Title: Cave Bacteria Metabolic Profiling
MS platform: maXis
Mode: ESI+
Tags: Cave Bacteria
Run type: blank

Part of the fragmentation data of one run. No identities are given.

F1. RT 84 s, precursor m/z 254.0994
172.0967(100),173.0983(17),205.0169(10),249.1486(9),168.0564(7),180.8884(7),189.0579(7),194.0836(7),136.9064(7),172.1321(7)

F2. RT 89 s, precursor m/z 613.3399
613.3411(100),553.2396(3),601.7719(3),611.3245(3),365.1438(3),166.1959(2),330.1287(2),319.9888(2),607.2114(2),199.1096(2)

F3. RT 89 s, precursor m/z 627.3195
627.3190(100),569.3104(14),624.0316(12),175.1230(4),489.8594(4),570.3221(4),186.1122(4),360.7887(4),421.1671(4),455.5159(4)

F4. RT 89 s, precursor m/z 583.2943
583.2946(100),525.2934(18),219.1251(11),507.7902(10),170.1684(9),468.2162(9),230.1084(9),456.2374(9),344.8539(9),411.4697(9)

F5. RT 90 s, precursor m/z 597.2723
597.2698(100),539.2695(25),337.0507(11),540.2767(11),509.6733(11),273.1447(10),442.1956(9),523.2160(9),245.1270(9),358.6812(9)

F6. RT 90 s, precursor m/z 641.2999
641.2995(100),172.0962(20),465.3772(19),386.0096(18),583.2947(18),229.0752(17),365.1855(17),483.2034(17),535.2424(16),310.1519(16)

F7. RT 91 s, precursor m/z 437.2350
437.2341(100),229.0150(26),249.0232(17),156.9764(15),310.1589(15),240.0865(15),318.0856(15),388.6660(15),433.1341(15),241.0854(14)

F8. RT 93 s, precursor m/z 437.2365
437.2370(100),172.0926(17),288.1756(16),330.1779(13),336.3942(13),211.1491(12),373.8710(12),308.1808(12),72.8970(12),238.0887(12)

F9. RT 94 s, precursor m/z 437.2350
437.2355(100),172.1006(20),395.3450(15),208.0919(14),123.9213(13),322.8756(13),288.8865(13),393.9195(12),285.1601(12),313.1138(12)

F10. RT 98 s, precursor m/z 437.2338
437.2343(100),226.0706(19),172.0999(15),352.6980(13),173.0170(12),197.0896(12),166.0550(12),411.2399(12),138.0018(11),274.1377(10)

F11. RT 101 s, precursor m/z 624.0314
622.0297(100),540.0084(12),477.9886(6),558.0160(4),455.9867(4),393.9689(4),475.9916(3),413.9729(3)

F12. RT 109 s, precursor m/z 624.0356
622.0294(100),540.0084(15),558.0150(7),477.9889(6),475.9985(4),331.9512(4),415.9720(4),624.0344(3),393.9687(3)

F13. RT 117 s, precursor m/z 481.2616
481.2601(100),265.1782(12),65.9495(7),239.9391(7),241.0859(7),245.0986(6),350.8419(6),158.0845(6),261.1602(6),307.1562(6)

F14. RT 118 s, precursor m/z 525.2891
525.2836(100),355.9273(9),303.1454(8),366.9773(8),373.6830(8),209.1215(8),337.0620(8),157.0887(8),432.4565(8),283.0494(8)

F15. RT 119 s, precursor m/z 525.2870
525.2864(100),210.1760(8),308.0377(8),216.7627(8),221.1187(7),319.1005(7),262.1083(7),441.3726(7),106.1471(7),406.9340(7)

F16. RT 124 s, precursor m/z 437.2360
437.2361(100),172.0955(15),174.0987(10),212.1258(9),395.1581(9),160.9867(8),179.1071(8),199.0256(8),375.8609(8),328.9511(8)

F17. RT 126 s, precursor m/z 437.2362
437.2330(100),172.0942(16),212.0889(12),226.9562(9),211.1888(7),355.0388(7),387.1706(7),161.0674(7),164.9325(7),173.1007(6)

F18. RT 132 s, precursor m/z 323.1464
323.1451(100),251.1234(35),260.0110(12),290.0190(12),186.0066(11),308.0316(10),278.0197(10),252.1292(8),227.9874(8),309.0341(8)

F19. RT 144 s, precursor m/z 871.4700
299.2580(100),573.2197(95),274.9680(53),871.4703(46),574.2255(42),256.9586(29),493.2545(18),300.2607(15),575.2213(14),299.2159(14)

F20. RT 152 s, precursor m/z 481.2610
481.2615(100),172.0983(12),254.0982(10),161.9793(9),410.1080(8),279.1499(8),433.2667(8),250.1727(8),269.1220(8),343.2133(8)

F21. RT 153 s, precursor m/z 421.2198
421.2184(100),241.0887(11),146.0700(9),350.2013(9),393.9747(9),281.1362(8),345.0719(8),92.9226(8),309.1447(8),247.2104(8)

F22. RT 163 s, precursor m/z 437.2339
437.2364(100),187.1170(7),191.0668(7),434.8980(7),430.1197(7),163.0868(6),100.0741(6),150.0269(6),213.1461(6),262.1566(6)

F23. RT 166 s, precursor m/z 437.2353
437.2368(100),195.0078(6),162.8991(6),187.1143(6),153.0416(6),170.0986(6),137.0950(5),312.2140(5),435.2759(5),249.1238(5)

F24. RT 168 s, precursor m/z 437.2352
437.2348(100),184.8877(22),435.2257(11),169.0243(10),172.1137(10),203.9209(10),256.0710(9),125.1058(9),247.2169(9),392.2276(9)

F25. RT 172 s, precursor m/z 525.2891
525.2889(100),301.1405(15),369.8001(9),374.6630(9),184.8912(8),440.8591(8),346.7873(8),479.1268(8),238.1348(8),254.1024(7)

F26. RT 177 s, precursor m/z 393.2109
393.2078(100),186.1123(19),185.8916(14),158.0778(13),149.0208(11),123.1171(11),111.9086(11),295.1484(11),155.1142(10),172.0995(10)

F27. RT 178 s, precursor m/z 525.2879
525.2871(100),184.8890(23),506.9129(10),249.0893(9),277.0947(9),522.5972(9),228.9911(8),167.8170(8),217.0995(7),301.1515(7)

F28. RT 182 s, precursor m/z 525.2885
525.2880(100),184.8861(16),218.1435(9),66.0592(8),229.1326(8),166.0449(8),252.8787(8),405.2317(7),173.0946(7),522.5934(7)

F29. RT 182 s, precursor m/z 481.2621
481.2613(100),184.8906(15),132.9926(7),138.0580(7),462.4277(7),157.8542(7),236.9461(6),461.4920(6),113.1294(6),344.2416(6)

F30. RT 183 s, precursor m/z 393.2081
393.2093(100),184.8865(21),149.0211(21),172.0992(14),391.1931(13),158.9637(10),264.1592(9),391.2707(9),349.2460(9),179.1816(8)

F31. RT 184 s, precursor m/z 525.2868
525.2876(100),184.8899(24),252.8748(18),523.5984(13),268.8255(9),198.2188(9),260.1427(9),235.1748(9),254.8795(8),522.6572(8)

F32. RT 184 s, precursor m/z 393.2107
393.2095(100),184.8883(18),144.0519(12),120.9870(11),158.0743(11),211.1455(10),183.0794(10),317.2180(10),303.8067(10),300.1396(10)

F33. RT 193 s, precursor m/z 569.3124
569.3171(100),226.8753(17),158.9615(14),468.7797(12),327.2262(11),226.9500(11),250.0501(11),362.7963(10),172.0979(10),248.1645(10)

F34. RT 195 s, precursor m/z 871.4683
299.2558(100),573.2205(65),871.4671(56),300.2556(27),274.9655(25),574.2299(20),556.2086(20),256.9580(19),555.2075(19),401.2137(18)

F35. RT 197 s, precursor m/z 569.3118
569.3142(100),226.9504(27),184.8900(21),346.3618(12),363.1184(10),371.2735(10),235.0193(10),218.9633(10),254.0993(10),431.0684(9)

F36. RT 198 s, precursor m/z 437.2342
437.2340(100),216.9236(11),153.0054(9),170.9913(8),98.9477(8),189.0055(7),164.9706(7),268.8969(7),184.8885(7),140.0291(7)

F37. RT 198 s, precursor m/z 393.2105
393.2079(100),349.1899(15),50.9003(15),391.3375(11),306.1286(10),98.9853(10),332.1853(9),234.1422(9),195.0715(9),295.7666(9)

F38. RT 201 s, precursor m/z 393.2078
170.9939(100),149.0245(85),313.1592(83),109.9530(82),197.0309(81),261.9022(80),126.0310(79),211.0470(79),188.0915(77),318.1352(77)

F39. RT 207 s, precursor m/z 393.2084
393.2081(100),187.0244(21),173.1215(13),310.8524(13),348.2285(12),191.0226(11),132.9924(11),207.0436(11),295.0423(10),160.9890(10)

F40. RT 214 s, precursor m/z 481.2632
481.2620(100),172.0934(15),134.0308(8),479.2341(8),313.9165(8),359.2728(8),413.4038(8),370.9253(7),372.1898(7),470.5293(7)

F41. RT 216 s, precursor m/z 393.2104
393.2095(100),239.0997(10),274.2134(10),191.0350(10),96.9607(9),179.0325(9),334.1666(8),158.9702(8),331.1755(8),173.0163(8)

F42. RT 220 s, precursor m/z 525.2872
525.2880(100),214.9257(11),392.2246(9),132.9833(9),286.8744(8),245.9555(8),513.7200(8),436.7823(8),140.0667(7),237.9138(7)

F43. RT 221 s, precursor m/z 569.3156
569.3137(100),158.9638(18),322.8469(14),435.2997(14),220.9177(13),172.1004(13),206.0851(13),99.0565(12),414.7300(12),335.9421(12)

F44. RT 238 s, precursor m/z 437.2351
437.2338(100),218.8663(19),172.0953(16),339.8522(15),336.8084(12),355.9010(12),173.1557(12),292.8683(12),139.1134(11),141.9955(11)

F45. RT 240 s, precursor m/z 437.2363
437.2359(100),413.2137(11),343.2724(10),251.0540(10),348.1932(10),398.2912(10),155.9745(10),148.1387(9),296.3621(9),355.0390(9)

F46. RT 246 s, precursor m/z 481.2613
481.2603(100),248.8999(19),252.1163(14),441.1291(14),478.6786(13),220.9059(13),202.8957(13),266.9056(12),399.3348(12),232.9242(11)

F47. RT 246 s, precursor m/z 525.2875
525.2865(100),250.9389(12),413.8763(7),459.1275(7),214.9172(7),217.9026(7),232.9258(7),274.8853(7),309.9314(7),420.4738(7)

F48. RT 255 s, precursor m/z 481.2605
481.2633(100),250.9362(29),214.9158(27),460.1435(15),325.9941(14),230.8890(14),232.9276(13),413.0923(13),327.8667(12),228.8929(12)

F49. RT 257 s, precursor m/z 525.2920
525.2855(100),214.9193(22),174.9046(21),401.3234(18),232.9305(18),263.9393(17),443.1658(17),460.1317(17),434.3885(14),496.2681(14)

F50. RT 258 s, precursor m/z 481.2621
481.2633(100),232.9243(29),248.9014(22),214.9151(21),172.0977(21),140.9173(17),350.3350(15),351.3552(15),359.2573(15),304.9196(15)

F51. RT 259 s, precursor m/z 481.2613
481.2620(100),230.8907(20),459.1236(19),156.8851(13),232.9293(13),313.2083(13),353.1981(13),238.9173(12),214.9147(12),296.8203(10)

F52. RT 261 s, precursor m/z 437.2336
437.2354(100),214.9229(39),172.0926(20),335.1629(20),242.1391(19),313.8844(18),361.2834(17),222.0685(16),299.2158(16),312.1611(16)

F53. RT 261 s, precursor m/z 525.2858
525.2858(100),232.9332(26),441.1314(24),174.8987(19),110.0712(18),199.1349(15),379.4300(15),322.9683(14),399.6964(14),448.8668(14)

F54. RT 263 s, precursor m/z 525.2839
459.1375(100),453.2149(99),522.1705(96),376.1998(94),448.2731(92),459.1886(90),401.6779(89),381.1665(87),349.8589(83),387.9922(82)

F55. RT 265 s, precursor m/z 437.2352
437.2334(100),184.0137(19),156.8917(14),424.9242(13),226.1303(13),302.1974(12),343.3493(12),279.0269(12),326.8291(12),348.8371(12)

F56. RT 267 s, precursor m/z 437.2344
437.2323(100),340.9961(12),274.1442(10),315.0758(10),133.0658(10),343.9795(10),167.0066(10),132.0816(10),337.2184(10),165.0345(10)

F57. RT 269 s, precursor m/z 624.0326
622.0284(100),540.0074(16),477.9858(6),393.9692(6),475.9929(4),558.0103(4),455.9873(3)

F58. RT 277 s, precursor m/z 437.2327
437.2335(100),141.9567(18),204.9609(15),373.4059(14),373.8593(13),433.3493(13),185.0939(12),371.4073(12),430.1895(12),116.0809(12)

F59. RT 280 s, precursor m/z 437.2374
437.2318(100),172.0995(18),142.0072(15),323.1455(12),202.0301(12),174.0015(12),250.8018(12),285.1733(11),374.2399(11),321.2095(11)

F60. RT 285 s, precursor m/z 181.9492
97.9679(100),113.9621(45),141.9584(17),126.9803(13),131.9721(13),159.9810(13),108.0211(12),142.9612(12),96.9588(11),111.9695(11)
